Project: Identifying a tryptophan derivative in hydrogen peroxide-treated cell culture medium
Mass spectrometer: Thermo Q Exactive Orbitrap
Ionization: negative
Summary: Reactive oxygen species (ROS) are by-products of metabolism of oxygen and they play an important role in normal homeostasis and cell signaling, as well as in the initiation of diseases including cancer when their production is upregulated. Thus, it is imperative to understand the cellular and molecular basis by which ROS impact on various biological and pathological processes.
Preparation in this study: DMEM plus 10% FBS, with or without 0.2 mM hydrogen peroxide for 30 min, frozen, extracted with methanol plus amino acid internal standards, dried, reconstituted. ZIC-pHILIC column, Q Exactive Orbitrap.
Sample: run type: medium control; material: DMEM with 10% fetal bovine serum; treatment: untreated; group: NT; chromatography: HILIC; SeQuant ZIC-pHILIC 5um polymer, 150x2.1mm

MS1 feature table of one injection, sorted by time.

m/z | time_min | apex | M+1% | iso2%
231.0059 | 0.13 | 2.1e5 | - | -
227.2013 | 0.13 | 1.9e5 | - | -
112.0506 | 0.13 | 1.9e5 | - | -
142.0500 | 0.13 | 1.3e5 | - | -
164.0708 | 0.13 | 1.2e5 | - | -
136.0394 | 0.13 | 1.1e5 | - | -
146.0238 | 0.13 | 1.1e5 | - | -
253.2172 | 0.13 | 1.1e5 | - | -
180.9887 | 0.13 | 1.1e5 | - | -
241.2171 | 0.13 | 1.0e5 | - | -
114.0550 | 0.13 | 1.0e5 | - | -
199.0756 | 0.13 | 9.5e4 | - | -
119.0717 | 0.13 | 9.3e4 | - | -
144.0656 | 0.13 | 9.2e4 | - | -
229.0251 | 0.13 | 9.1e4 | - | -
129.0183 | 0.13 | 8.2e4 | - | -
118.0499 | 0.13 | 6.7e4 | - | -
174.0981 | 0.13 | 6.0e4 | - | -
92.0464 | 0.13 | 6.0e4 | - | -
156.0657 | 0.13 | 5.6e4 | - | -
98.9658 | 0.13 | 5.0e4 | - | -
269.2123 | 0.13 | 4.4e4 | - | -
200.1731 | 0.13 | 3.8e4 | - | -
293.1762 | 0.13 | 3.1e4 | - | -
170.0815 | 0.13 | 3.0e4 | - | -
149.0234 | 0.13 | 2.6e4 | - | -
93.0166 | 0.16 | 1.5e5 | - | -
120.0688 | 0.16 | 1.0e5 | - | -
158.1258 | 0.16 | 9.9e4 | - | -
162.0188 | 0.16 | 8.1e4 | - | -
190.0139 | 0.16 | 7.6e4 | - | -
171.0192 | 0.16 | 5.3e4 | - | -
83.0128 | 0.16 | 4.0e4 | - | -
133.0859 | 0.16 | 3.7e4 | - | -
264.1605 | 0.16 | 3.2e4 | - | -
162.0551 | 0.16 | 2.6e4 | - | -
93.0335 | 0.18 | 1.7e5 | - | -
146.9650 | 0.18 | 8.2e4 | - | -
118.9172 | 0.18 | 6.5e4 | - | -
116.9275 | 0.21 | 1.6e5 | - | -
235.9533 | 0.21 | 4.4e4 | - | -
163.1119 | 0.21 | 3.7e4 | - | -
94.9627 | 0.21 | 3.1e4 | - | -
294.9037 | 0.21 | 2.6e4 | - | -
194.9052 | 0.24 | 5.2e4 | - | -
173.9567 | 0.24 | 2.3e4 | - | -
172.9571 | 0.26 | 2.2e5 | - | -
235.1701 | 0.26 | 4.5e4 | - | -
154.9464 | 0.26 | 3.6e4 | - | -
134.9720 | 0.26 | 3.3e4 | - | -
91.0051 | 0.31 | 4.1e4 | - | -
93.0178 | 0.33 | 1.1e5 | - | -
116.9585 | 0.33 | 2.6e4 | - | -
106.0593 | 0.35 | 2.0e5 | - | -
180.0407 | 0.42 | 2.6e4 | - | -
156.0405 | 0.45 | 3.5e4 | - | -
107.0551 | 0.47 | 1.1e5 | - | -
124.0141 | 0.50 | 3.0e4 | - | -
73.0158 | 0.53 | 4.3e4 | - | -
168.0406 | 0.53 | 3.0e4 | - | -
106.0995 | 0.53 | 3.0e4 | - | -
91.0055 | 0.53 | 2.6e4 | - | -
170.9960 | 0.53 | 2.5e4 | - | -
189.0411 | 0.57 | 3.7e4 | - | -
166.0807 | 0.57 | 3.7e4 | - | -
250.0366 | 0.57 | 3.4e4 | - | -
145.0146 | 0.57 | 3.3e4 | - | -
154.9415 | 0.57 | 3.0e4 | - | -
271.0949 | 0.57 | 2.9e4 | - | -
238.1093 | 0.57 | 2.9e4 | - | -
107.0154 | 0.60 | 1.6e5 | - | -
132.0193 | 0.60 | 9.2e4 | - | -
254.1046 | 0.60 | 3.0e4 | - | -
231.0885 | 0.60 | 2.9e4 | - | -
83.0106 | 0.60 | 2.7e4 | - | -
159.0496 | 0.60 | 2.4e4 | - | -
134.0587 | 0.62 | 1.6e5 | - | -
153.0408 | 0.62 | 7.8e4 | - | -
273.1106 | 0.62 | 5.1e4 | - | -
280.1317 | 0.62 | 4.4e4 | - | -
201.0969 | 0.62 | 4.4e4 | - | -
217.0919 | 0.62 | 4.3e4 | - | -
92.0131 | 0.62 | 3.7e4 | - | -
204.0521 | 0.62 | 3.7e4 | - | -
279.0848 | 0.62 | 3.4e4 | - | -
102.0087 | 0.62 | 2.5e4 | - | -
122.0472 | 0.62 | 2.4e4 | - | -
108.0273 | 0.66 | 2.8e4 | - | -
298.9138 | 0.68 | 4.2e4 | - | -
263.1052 | 0.73 | 4.1e4 | - | -
292.1319 | 0.73 | 3.1e4 | - | -
91.0448 | 0.73 | 2.9e4 | - | -
152.0456 | 0.75 | 2.1e5 | - | -
67.0290 | 0.75 | 2.1e5 | - | -
69.0083 | 0.75 | 2.0e5 | - | -
109.0507 | 0.75 | 1.6e5 | - | -
80.0243 | 0.75 | 1.6e5 | - | -
193.0724 | 0.75 | 1.6e5 | - | -
187.0811 | 0.75 | 1.4e5 | - | -
139.0615 | 0.75 | 1.4e5 | - | -
122.0713 | 0.75 | 1.3e5 | - | -
217.0838 | 0.75 | 1.2e5 | - | -
125.0709 | 0.75 | 1.1e5 | - | -
95.0604 | 0.75 | 1.1e5 | - | -
121.0521 | 0.75 | 1.1e5 | - | -
152.0819 | 0.75 | 1.0e5 | - | -
93.0277 | 0.75 | 7.9e4 | - | -
253.0842 | 0.75 | 7.1e4 | - | -
124.0586 | 0.75 | 6.8e4 | - | -
234.0993 | 0.75 | 6.3e4 | - | -
256.0952 | 0.75 | 5.7e4 | - | -
246.0995 | 0.75 | 5.1e4 | - | -
244.0951 | 0.75 | 4.6e4 | - | -
105.9805 | 0.75 | 4.2e4 | - | -
109.0600 | 0.75 | 4.2e4 | - | -
149.0475 | 0.75 | 4.1e4 | - | -
258.0996 | 0.75 | 4.1e4 | - | -
159.0303 | 0.78 | 1.6e5 | - | -
241.0841 | 0.78 | 1.4e5 | - | -
180.0770 | 0.78 | 1.1e5 | - | -
240.1000 | 0.78 | 1.1e5 | - | -
187.0982 | 0.78 | 9.9e4 | - | -
177.0410 | 0.78 | 9.2e4 | - | -
227.0683 | 0.78 | 7.2e4 | - | -
125.0539 | 0.78 | 5.8e4 | - | -
143.0816 | 0.78 | 4.7e4 | - | -
189.0411 | 0.78 | 4.5e4 | - | -
259.0949 | 0.78 | 4.3e4 | - | -
209.0575 | 0.78 | 4.1e4 | - | -
268.1316 | 0.78 | 3.2e4 | - | -
139.9745 | 0.78 | 2.8e4 | - | -
91.0127 | 0.78 | 2.7e4 | - | -
255.0999 | 0.80 | 1.7e5 | - | -
167.0567 | 0.80 | 1.6e5 | - | -
242.1045 | 0.80 | 1.4e5 | - | -
224.0938 | 0.80 | 1.3e5 | - | -
282.1110 | 0.80 | 7.9e4 | - | -
254.1159 | 0.80 | 7.0e4 | - | -
253.1206 | 0.80 | 6.9e4 | - | -
195.0670 | 0.80 | 6.7e4 | - | -
181.0512 | 0.80 | 6.4e4 | - | -
131.0604 | 0.80 | 6.0e4 | - | -
199.0983 | 0.80 | 6.0e4 | - | -
296.1267 | 0.80 | 5.5e4 | - | -
166.0977 | 0.80 | 5.0e4 | - | -
305.1271 | 0.80 | 4.8e4 | - | -
87.0188 | 0.80 | 4.6e4 | - | -
219.0995 | 0.80 | 4.6e4 | - | -
123.0565 | 0.80 | 4.5e4 | - | -
186.0666 | 0.80 | 4.0e4 | - | -
309.1222 | 0.80 | 3.5e4 | - | -
244.1031 | 0.80 | 3.4e4 | - | -
175.0729 | 0.80 | 3.2e4 | - | -
291.1114 | 0.80 | 3.0e4 | - | -
202.0809 | 0.80 | 2.9e4 | - | -
103.1625 | 0.80 | 2.6e4 | - | -
133.0397 | 0.82 | 2.2e5 | - | -
229.0840 | 0.82 | 2.2e5 | - | -
257.1155 | 0.82 | 1.4e5 | - | -
215.1046 | 0.82 | 8.3e4 | - | -
175.0981 | 0.82 | 6.4e4 | - | -
245.1154 | 0.82 | 5.8e4 | - | -
279.1113 | 0.82 | 5.7e4 | - | -
284.1267 | 0.82 | 5.1e4 | - | -
232.1201 | 0.82 | 4.1e4 | - | -
127.0754 | 0.82 | 3.0e4 | - | -
220.9358 | 0.82 | 3.0e4 | - | -
120.0193 | 0.84 | 1.9e5 | - | -
123.0665 | 0.84 | 1.9e5 | - | -
119.0352 | 0.84 | 1.7e5 | - | -
223.0733 | 0.84 | 1.6e5 | - | -
132.0386 | 0.84 | 1.6e5 | - | -
134.0543 | 0.84 | 1.3e5 | - | -
215.0934 | 0.84 | 9.6e4 | - | -
179.0930 | 0.84 | 9.0e4 | - | -
220.0836 | 0.84 | 9.0e4 | - | -
174.0413 | 0.84 | 9.0e4 | - | -
123.0383 | 0.84 | 8.7e4 | - | -
240.0888 | 0.84 | 8.4e4 | - | -
206.0678 | 0.84 | 7.7e4 | - | -
176.0458 | 0.84 | 6.7e4 | - | -
84.0444 | 0.84 | 6.6e4 | - | -
188.0822 | 0.84 | 6.5e4 | - | -
191.0761 | 0.84 | 6.2e4 | - | -
96.0192 | 0.84 | 5.9e4 | - | -
68.0243 | 0.84 | 5.3e4 | - | -
150.0492 | 0.84 | 5.0e4 | - | -
258.1109 | 0.84 | 4.9e4 | - | -
276.1002 | 0.84 | 4.9e4 | - | -
175.0810 | 0.84 | 4.4e4 | - | -
162.0412 | 0.84 | 4.3e4 | - | -
188.0652 | 0.84 | 3.9e4 | - | -
178.0978 | 0.84 | 3.7e4 | - | -
150.0775 | 0.84 | 3.7e4 | - | -
271.0950 | 0.84 | 3.6e4 | - | -
144.0193 | 0.84 | 3.4e4 | - | -
154.9415 | 0.84 | 3.1e4 | - | -
117.0277 | 0.84 | 3.1e4 | - | -
92.0131 | 0.84 | 3.0e4 | - | -
229.1205 | 0.84 | 2.9e4 | - | -
